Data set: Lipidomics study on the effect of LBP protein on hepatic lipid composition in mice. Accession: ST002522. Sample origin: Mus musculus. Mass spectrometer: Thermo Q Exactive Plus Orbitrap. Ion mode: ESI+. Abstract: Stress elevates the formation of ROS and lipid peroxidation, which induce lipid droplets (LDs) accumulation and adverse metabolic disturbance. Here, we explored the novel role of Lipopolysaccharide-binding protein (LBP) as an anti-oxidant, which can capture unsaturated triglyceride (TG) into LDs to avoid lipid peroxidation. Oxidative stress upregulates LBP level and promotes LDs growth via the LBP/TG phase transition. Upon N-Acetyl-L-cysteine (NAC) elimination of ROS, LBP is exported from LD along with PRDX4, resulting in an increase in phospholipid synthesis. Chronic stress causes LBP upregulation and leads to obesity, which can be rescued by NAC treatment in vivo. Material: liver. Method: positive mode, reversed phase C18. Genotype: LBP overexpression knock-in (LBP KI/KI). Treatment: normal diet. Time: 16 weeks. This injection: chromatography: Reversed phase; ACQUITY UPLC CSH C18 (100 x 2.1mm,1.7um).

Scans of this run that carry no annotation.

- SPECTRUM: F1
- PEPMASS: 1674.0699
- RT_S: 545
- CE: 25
910.5411 ... 4
909.5497 ... 28
804.5533 ... 3
787.5096 ... 20
786.5077 ... 100
783.5739 ... 4
744.4702 ... 7
743.4650 ... 44
663.4955 ... 4
649.5200 ... 16
646.4930 ... 17
645.4881 ... 91
627.5380 ... 6
623.5072 ... 15
621.4886 ... 5
301.5512 ... 6
283.0202 ... 45
185.0779 ... 6
184.0743 ... 55
164.0092 ... 30
120.9670 ... 12
86.0976 ... 5
$$$$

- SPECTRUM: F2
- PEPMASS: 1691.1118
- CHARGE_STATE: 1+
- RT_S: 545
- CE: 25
804.5544 ... 100
803.4810 ... 2
782.5724 ... 4
781.5518 ... 4
780.5557 ... 6
745.4818 ... 50
721.4818 ... 3
649.5189 ... 3
647.5013 ... 3
623.5070 ... 3
621.4885 ... 86
599.5037 ... 6
597.4907 ... 5
526.3319 ... 4
489.2388 ... 3
367.1964 ... 3
313.2755 ... 3
185.0782 ... 2
184.0742 ... 33
146.9825 ... 21
89.3928 ... 3
86.0974 ... 19
$$$$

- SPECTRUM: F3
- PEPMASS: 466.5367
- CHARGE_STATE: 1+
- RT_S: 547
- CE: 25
466.5365 ... 100
116.6288 ... 1
$$$$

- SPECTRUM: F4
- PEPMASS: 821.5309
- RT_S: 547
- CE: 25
762.4581 ... 2
185.0775 ... 10
184.0741 ... 100
125.0006 ... 3
86.0974 ... 6
$$$$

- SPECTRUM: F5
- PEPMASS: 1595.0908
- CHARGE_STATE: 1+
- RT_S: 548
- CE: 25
831.5746 ... 13
830.5707 ... 51
805.5578 ... 23
804.5549 ... 100
781.5546 ... 4
780.5505 ... 4
772.5004 ... 7
771.4969 ... 27
746.4846 ... 11
745.4814 ... 50
648.5071 ... 9
647.5045 ... 51
622.4916 ... 16
621.4886 ... 88
599.5047 ... 8
526.3264 ... 4
489.2414 ... 4
186.0789 ... 4
185.0780 ... 11
184.0743 ... 86
146.9825 ... 40
86.0974 ... 31
$$$$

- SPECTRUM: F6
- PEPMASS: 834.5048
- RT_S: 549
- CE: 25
834.4954 ... 25
649.5186 ... 4
207.9991 ... 12
184.0742 ... 100
167.9805 ... 2
125.0006 ... 3
86.0974 ... 5
$$$$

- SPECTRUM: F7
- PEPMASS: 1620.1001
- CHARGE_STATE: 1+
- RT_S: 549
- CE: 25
834.5021 ... 3
830.5706 ... 41
811.6021 ... 3
810.5954 ... 6
809.5950 ... 7
808.6074 ... 4
771.4969 ... 21
648.5073 ... 4
647.5043 ... 36
625.5259 ... 2
526.3329 ... 2
198.0893 ... 2
186.0784 ... 4
185.0777 ... 12
184.0742 ... 100
146.9825 ... 11
125.0007 ... 3
86.0974 ... 12
$$$$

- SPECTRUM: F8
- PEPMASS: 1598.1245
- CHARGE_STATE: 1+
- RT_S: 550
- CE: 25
809.5977 ... 5
808.5920 ... 18
185.0776 ... 3
184.0743 ... 100
125.0005 ... 2
86.0974 ... 4
$$$$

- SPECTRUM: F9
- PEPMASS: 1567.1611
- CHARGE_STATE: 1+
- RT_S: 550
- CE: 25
1567.1536 ... 2
809.5931 ... 3
808.5895 ... 9
759.5746 ... 2
758.5730 ... 9
198.0899 ... 2
185.0774 ... 3
184.0742 ... 100
86.0974 ... 5
$$$$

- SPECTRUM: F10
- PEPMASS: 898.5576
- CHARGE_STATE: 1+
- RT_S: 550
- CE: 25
830.5700 ... 100
780.5715 ... 2
771.4969 ... 54
771.3364 ... 4
647.5047 ... 87
647.3814 ... 3
625.5236 ... 18
601.5168 ... 3
599.5004 ... 2
526.3287 ... 5
489.2396 ... 4
339.2908 ... 7
220.0383 ... 2
184.0751 ... 3
146.9825 ... 21
95.0866 ... 3
86.0974 ... 13
81.0708 ... 3
$$$$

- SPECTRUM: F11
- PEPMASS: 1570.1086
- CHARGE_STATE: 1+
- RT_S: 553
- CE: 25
780.5546 ... 3
759.5756 ... 5
758.5726 ... 18
185.0774 ... 3
184.0741 ... 100
125.0006 ... 2
86.0974 ... 4
$$$$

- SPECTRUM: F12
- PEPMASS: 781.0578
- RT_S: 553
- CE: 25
721.4810 ... 60
597.4879 ... 100
575.5058 ... 31
465.2401 ... 5
184.0738 ... 2
146.9825 ... 78
95.0864 ... 3
86.0974 ... 22
$$$$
